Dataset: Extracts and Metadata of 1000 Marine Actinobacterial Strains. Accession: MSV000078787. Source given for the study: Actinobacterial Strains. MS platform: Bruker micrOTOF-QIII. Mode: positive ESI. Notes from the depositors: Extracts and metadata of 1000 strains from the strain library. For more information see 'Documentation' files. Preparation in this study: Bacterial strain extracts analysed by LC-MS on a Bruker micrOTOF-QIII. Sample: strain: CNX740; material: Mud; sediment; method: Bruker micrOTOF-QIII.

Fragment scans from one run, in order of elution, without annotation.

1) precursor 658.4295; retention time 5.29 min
(658.4316 | 100); (598.4080 | 11); (292.1540 | 9); (486.2828 | 7); (274.1448 | 7)
(426.2643 | 7); (599.4190 | 4); (374.1617 | 4); (310.1731 | 4); (546.3080 | 3)
(538.3845 | 3); (228.1386 | 3); (487.2782 | 3); (314.1346 | 3); (247.1445 | 3)
(539.3859 | 3); (256.1383 | 3); (246.1489 | 2); (547.3068 | 2)

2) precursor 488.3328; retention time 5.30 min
(486.3551 | 100); (374.2296 | 30); (375.2336 | 6); (262.1079 | 4)

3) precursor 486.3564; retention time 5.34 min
(486.3557 | 100); (374.2299 | 22); (375.2339 | 5); (262.1072 | 2)

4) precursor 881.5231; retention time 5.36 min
(813.5336 | 100); (814.5352 | 48); (815.5439 | 11); (651.4814 | 7); (571.3068 | 7)
(652.4833 | 3); (816.5455 | 2); (572.3135 | 2); (409.2542 | 1)

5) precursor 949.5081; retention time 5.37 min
(813.5326 | 100); (814.5306 | 38); (815.5421 | 14); (571.3114 | 6); (651.4787 | 6)
(652.4846 | 4); (749.5802 | 4)

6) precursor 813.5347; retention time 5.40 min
(813.5334 | 100); (571.3127 | 10); (651.4803 | 9); (652.4840 | 6); (572.3194 | 3)
(409.2560 | 3)

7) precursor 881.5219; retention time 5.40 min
(813.5313 | 100); (814.5346 | 63); (815.5377 | 21); (571.3039 | 10); (651.4852 | 9)
(749.5758 | 6)

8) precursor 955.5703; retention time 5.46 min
(955.5699 | 100); (749.5795 | 6); (750.5814 | 3)

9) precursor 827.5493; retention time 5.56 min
(827.5502 | 100); (665.4930 | 11); (666.4976 | 6); (226.9513 | 5); (420.8997 | 4)

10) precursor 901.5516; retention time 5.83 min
(901.5472 | 100); (739.4954 | 35); (740.4971 | 22); (497.2710 | 18); (741.4998 | 9)
(483.2563 | 8); (226.9467 | 6); (362.9221 | 6); (498.2741 | 5); (511.2862 | 4)
(512.2864 | 4)

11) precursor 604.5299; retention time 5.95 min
(604.5275 | 100); (226.9516 | 1)

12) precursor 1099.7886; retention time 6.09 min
(553.3895 | 100); (313.1809 | 33); (554.3931 | 30); (555.3907 | 8); (569.3792 | 7)
(314.1830 | 7); (226.9514 | 3); (315.1746 | 3); (263.1965 | 3); (430.9164 | 3)
(362.9260 | 2); (570.3852 | 1); (556.3960 | 1)

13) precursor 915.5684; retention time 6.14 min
(915.5671 | 100); (753.5143 | 45); (754.5109 | 27); (497.2695 | 11); (511.2976 | 6)
(659.3262 | 5); (498.2792 | 5); (577.4869 | 5)

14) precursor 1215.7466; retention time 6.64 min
(1215.7471 | 100)

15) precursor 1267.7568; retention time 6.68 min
(1199.7681 | 100); (1200.7791 | 62); (1201.7821 | 26); (1202.7823 | 8); (1197.7489 | 4)

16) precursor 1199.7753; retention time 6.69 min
(1199.7729 | 100); (1197.7520 | 3); (921.5712 | 2)

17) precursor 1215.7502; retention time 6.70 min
(1215.7465 | 100)

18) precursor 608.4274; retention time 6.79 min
(608.4183 | 100); (605.5276 | 9); (606.5291 | 4); (604.5342 | 2)

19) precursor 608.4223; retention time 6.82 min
(608.4147 | 100); (605.5298 | 12); (604.5291 | 8); (606.5229 | 7); (226.9576 | 5)

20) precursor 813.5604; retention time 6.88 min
(813.5601 | 100); (226.9529 | 1)

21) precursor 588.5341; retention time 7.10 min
(588.5353 | 100)

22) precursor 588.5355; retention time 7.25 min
(588.5342 | 100)

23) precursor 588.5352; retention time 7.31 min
(588.5363 | 100)

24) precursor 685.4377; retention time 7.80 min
(685.4354 | 100)

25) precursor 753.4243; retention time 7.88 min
(685.4351 | 100); (686.4386 | 52); (687.4412 | 11); (688.4481 | 2)

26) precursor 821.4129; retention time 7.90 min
(685.4341 | 100); (686.4384 | 46); (687.4386 | 12); (688.4537 | 3)

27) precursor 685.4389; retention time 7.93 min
(685.4374 | 100)

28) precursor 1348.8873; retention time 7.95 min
(685.4356 | 100); (686.4393 | 48); (687.4350 | 11); (226.9503 | 3)

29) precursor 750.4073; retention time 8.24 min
(709.3799 | 100); (711.3787 | 52); (710.3844 | 51); (712.3809 | 13); (693.3469 | 8)
(695.3483 | 5); (694.3561 | 4); (631.4270 | 2); (653.3152 | 2); (713.3823 | 2)
(696.3463 | 1); (655.3201 | 1); (226.9465 | 1); (654.3233 | 1)

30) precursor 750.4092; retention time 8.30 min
(709.3806 | 100); (710.3829 | 50); (711.3800 | 48); (712.3801 | 11); (693.3478 | 8)
(694.3546 | 5); (695.3504 | 4); (653.3145 | 3); (713.3854 | 2); (654.3131 | 1)
(655.3153 | 1)

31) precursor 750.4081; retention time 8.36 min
(709.3788 | 100); (711.3779 | 56); (710.3824 | 45); (712.3785 | 10); (693.3469 | 9)
(695.3477 | 4); (694.3514 | 4); (653.3173 | 3); (713.3809 | 2); (631.4248 | 2)
(654.3206 | 2); (750.4132 | 1)
